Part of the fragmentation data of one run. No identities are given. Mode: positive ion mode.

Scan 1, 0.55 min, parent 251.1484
m/z,RelativeIntensity %
83.0499,100
56.0427,84
81.0350,75
82.0439,43
91.0418,41
66.0243,33
93.0330,31
84.0503,23
77.0298,22
67.0456,20

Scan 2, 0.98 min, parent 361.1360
m/z,RelativeIntensity %
154.0442,100
181.0537,40
127.0372,36
69.0245,22
182.0548,15
128.0320,14
57.0264,13
155.0442,13
85.0141,12
53.0320,12

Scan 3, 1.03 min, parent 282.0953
m/z,RelativeIntensity %
77.0295,100
140.0324,83
115.0410,27
51.0172,25
65.0314,20
167.0396,20
113.0253,17
104.0383,16
116.0401,16
78.0330,15

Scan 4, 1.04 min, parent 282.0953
m/z,RelativeIntensity %
77.0299,100
140.0337,78
115.0415,46
167.0392,30
51.0157,20
65.0317,20
57.0247,20
116.0381,17
141.0359,17
169.0575,14

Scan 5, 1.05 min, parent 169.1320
m/z,RelativeIntensity %
80.0420,100
64.0236,73
140.0343,68
77.0278,61
51.0132,46
65.0313,42
89.0281,40
62.0087,32
74.0039,32
109.0348,29

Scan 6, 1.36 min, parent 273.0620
m/z,RelativeIntensity %
115.0459,100
127.0407,55
77.0309,47
57.9289,42
167.0520,30
171.0444,25
157.0620,24
170.0507,20
90.0297,19
145.0688,17

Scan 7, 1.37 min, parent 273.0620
m/z,RelativeIntensity %
77.0371,100
83.0090,47
79.0530,45
90.0454,38
154.0647,38
129.0477,34
168.0652,29
107.0470,29
53.0359,28
179.0704,27

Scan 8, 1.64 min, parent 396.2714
m/z,RelativeIntensity %
110.0588,100
55.0532,22
82.0645,16
111.0629,10
67.0411,9
67.0527,9
65.0371,5
53.0377,4
77.0381,4
92.0465,4

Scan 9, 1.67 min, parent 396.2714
m/z,RelativeIntensity %
110.0589,100
55.0535,25
82.0648,12
67.0534,11
67.0424,8
111.0623,6
94.0273,4
92.0505,4
91.0534,3
81.0699,3

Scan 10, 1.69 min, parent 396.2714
m/z,RelativeIntensity %
110.0811,100
55.0640,33
70.0758,22
67.0537,17
92.0712,12
82.0794,12
67.0651,11
111.0864,10
218.1194,10
109.0703,10

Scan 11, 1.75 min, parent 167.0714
m/z,RelativeIntensity %
63.0225,100
113.0356,67
89.0371,53
65.0367,47
86.0155,40
139.0496,34
51.0223,34
75.0208,28
76.0206,25
62.0155,20

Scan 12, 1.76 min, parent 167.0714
m/z,RelativeIntensity %
63.0224,100
89.0375,97
65.0380,45
75.0212,29
62.0141,27
87.0211,24
140.0517,23
88.0270,22
115.0529,21
51.0201,21

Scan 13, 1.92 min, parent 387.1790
m/z,RelativeIntensity %
105.0566,100
79.0441,29
77.0295,28
103.0410,14
106.0606,7
91.0433,5
104.0438,3
65.0334,3
78.0327,2
69.0217,2

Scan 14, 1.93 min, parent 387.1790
m/z,RelativeIntensity %
105.0582,100
77.0302,42
79.0454,41
103.0415,16
106.0619,7
51.0168,6
91.0440,5
65.0296,4
53.0316,3
94.0623,3

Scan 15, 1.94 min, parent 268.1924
m/z,RelativeIntensity %
167.0578,100
77.0316,75
168.0615,58
118.0526,46
91.0466,39
166.0493,32
66.0391,26
129.0550,22
169.0709,22
92.0498,19

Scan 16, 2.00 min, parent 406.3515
m/z,RelativeIntensity %
70.0576,100
57.0634,42
58.0588,38
56.0416,18
86.0860,16
132.0859,12
72.0714,11
68.0431,11
84.0680,9
177.2100,9

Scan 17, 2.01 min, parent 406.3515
m/z,RelativeIntensity %
70.0577,100
57.0636,33
58.0586,19
55.0482,17
86.0866,10
102.0793,8
72.0738,8
68.0400,8
56.0437,8
88.0633,7

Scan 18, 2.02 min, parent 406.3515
m/z,RelativeIntensity %
70.0579,100
57.0636,38
58.0582,12
72.0745,10
58.0659,9
98.0844,7
55.0495,5
88.0649,5
71.0632,5
246.0671,5

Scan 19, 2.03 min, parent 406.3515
m/z,RelativeIntensity %
70.0583,100
57.0634,62
58.0596,19
56.0461,14
61.0224,12
55.0477,11
88.0675,10
110.0480,7
102.0796,6
67.0461,4

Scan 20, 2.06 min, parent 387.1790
m/z,RelativeIntensity %
105.0593,100
79.0458,47
77.0308,42
103.0430,18
106.0617,7
104.0459,5
91.0429,4
65.0319,4
51.0167,3
78.0338,3

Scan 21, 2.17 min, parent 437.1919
m/z,RelativeIntensity %
121.0295,100
93.0317,50
246.0732,32
88.0218,19
67.0411,17
70.0634,17
275.7384,14
165.0531,12
210.1090,11
232.0955,10

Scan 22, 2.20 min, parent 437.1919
m/z,RelativeIntensity %
121.0254,100
199.8227,36
57.0701,28
70.0667,20
65.0377,18
122.0283,17
154.0211,16
97.0972,15
298.3368,14
235.0866,8

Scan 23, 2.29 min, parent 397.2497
m/z,RelativeIntensity %
130.0112,100
167.0032,93
131.0186,77
219.0008,69
180.0082,26
144.0205,17
117.0120,16
208.0154,15
181.0065,15
217.9932,14

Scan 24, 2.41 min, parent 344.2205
m/z,RelativeIntensity %
91.0158,100
55.0314,88
77.0060,35
120.0294,30
67.0257,28
103.0111,26
117.0084,18
79.0209,18
81.0350,17
118.0140,16

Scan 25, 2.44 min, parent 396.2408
m/z,RelativeIntensity %
219.0893,100
167.0713,39
218.0819,31
130.0628,25
180.0805,20
204.0756,14
117.0557,14
220.0928,14
165.0666,12
106.0644,11

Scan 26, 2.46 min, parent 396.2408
m/z,RelativeIntensity %
130.0626,100
219.0875,82
204.0795,44
218.0835,43
167.0701,39
131.0703,31
310.1252,31
192.0727,29
179.0667,20
220.0894,20

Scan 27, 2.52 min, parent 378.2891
m/z,RelativeIntensity %
184.0989,100
167.0717,92
168.0781,53
55.0532,52
107.0595,47
93.0561,43
183.0887,25
195.0908,24
92.0485,21
185.1018,18

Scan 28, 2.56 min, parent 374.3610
m/z,RelativeIntensity %
70.0776,100
55.0628,34
57.0808,23
167.1044,22
168.1084,19
56.0588,17
58.0715,15
68.0599,14
186.1175,12
184.1298,9

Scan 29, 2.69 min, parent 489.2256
m/z,RelativeIntensity %
105.0592,100
79.0460,14
77.0298,14
106.0613,8
91.0452,7
103.0412,6
119.0366,6
93.0573,2
65.0311,2
51.0173,2

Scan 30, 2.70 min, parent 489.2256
m/z,RelativeIntensity %
105.0585,100
79.0456,12
77.0295,12
106.0619,8
119.0357,6
103.0425,5
91.0449,5
93.0585,3
55.0474,3
80.0472,2

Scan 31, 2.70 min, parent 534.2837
m/z,RelativeIntensity %
105.0585,100
55.0482,14
77.0307,11
91.0443,10
69.0262,10
93.0583,10
119.0352,9
106.0599,8
83.0404,7
85.0179,7

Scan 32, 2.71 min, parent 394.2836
m/z,RelativeIntensity %
107.0506,100
183.0724,98
93.0468,96
184.0808,95
55.0486,48
134.0331,35
92.0395,30
166.0479,28
65.0315,26
120.0670,22

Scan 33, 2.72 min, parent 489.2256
m/z,RelativeIntensity %
105.0688,100
79.0531,16
77.0372,13
91.0536,6
106.0712,6
103.0523,6
119.0486,5
55.0528,1
70.0352,1
80.0579,1

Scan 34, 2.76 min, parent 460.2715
m/z,RelativeIntensity %
272.1275,100
287.1501,61
286.1425,49
285.1390,29
271.1207,28
273.1327,26
288.1564,17
270.1170,11
257.1009,11
284.1342,6

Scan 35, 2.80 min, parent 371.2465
m/z,RelativeIntensity %
339.1832,100
340.1873,29
184.1092,15
157.0886,13
325.1660,11
182.0953,9
158.0929,8
156.0774,5
341.1859,3
338.1674,3

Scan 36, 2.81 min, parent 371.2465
m/z,RelativeIntensity %
339.1830,100
340.1856,49
184.1099,21
325.1608,19
157.0885,14
158.0947,13
326.1669,9
341.1838,9
182.0971,6
185.1161,3

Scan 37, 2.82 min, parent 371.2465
m/z,RelativeIntensity %
339.1821,100
340.1867,42
184.1084,21
158.0942,16
157.0889,15
341.1831,10
325.1620,9
327.1684,7
182.0925,6
156.0786,6

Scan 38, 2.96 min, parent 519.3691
m/z,RelativeIntensity %
57.0691,100
250.0605,75
156.0187,27
174.0311,14
251.0625,9
91.0530,9
105.0679,6
77.0368,6
58.0725,6
233.0277,5

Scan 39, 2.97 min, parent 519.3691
m/z,RelativeIntensity %
57.0695,100
250.0603,66
156.0182,19
174.0266,13
147.1125,9
251.0623,9
77.0364,8
91.0548,6
58.0717,4
105.0674,3

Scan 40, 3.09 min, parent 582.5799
m/z,RelativeIntensity %
57.0795,100
71.0969,44
70.0757,37
88.0893,28
95.1009,16
55.0628,10
85.1147,8
58.0798,8
73.0408,7
69.0787,5

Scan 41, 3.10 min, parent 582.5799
m/z,RelativeIntensity %
57.0800,100
70.0775,58
88.0913,49
71.0981,27
55.0635,21
58.0746,12
102.1098,11
81.0820,10
85.1157,8
69.0804,8

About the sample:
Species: Antarctic bacteria
MS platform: Agilent QTOF
Preparation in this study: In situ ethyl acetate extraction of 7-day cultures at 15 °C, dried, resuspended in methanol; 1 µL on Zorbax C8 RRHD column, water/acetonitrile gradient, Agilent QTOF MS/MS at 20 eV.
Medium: M2
Treatment: sodium nitroprusside (SNP)
Dataset: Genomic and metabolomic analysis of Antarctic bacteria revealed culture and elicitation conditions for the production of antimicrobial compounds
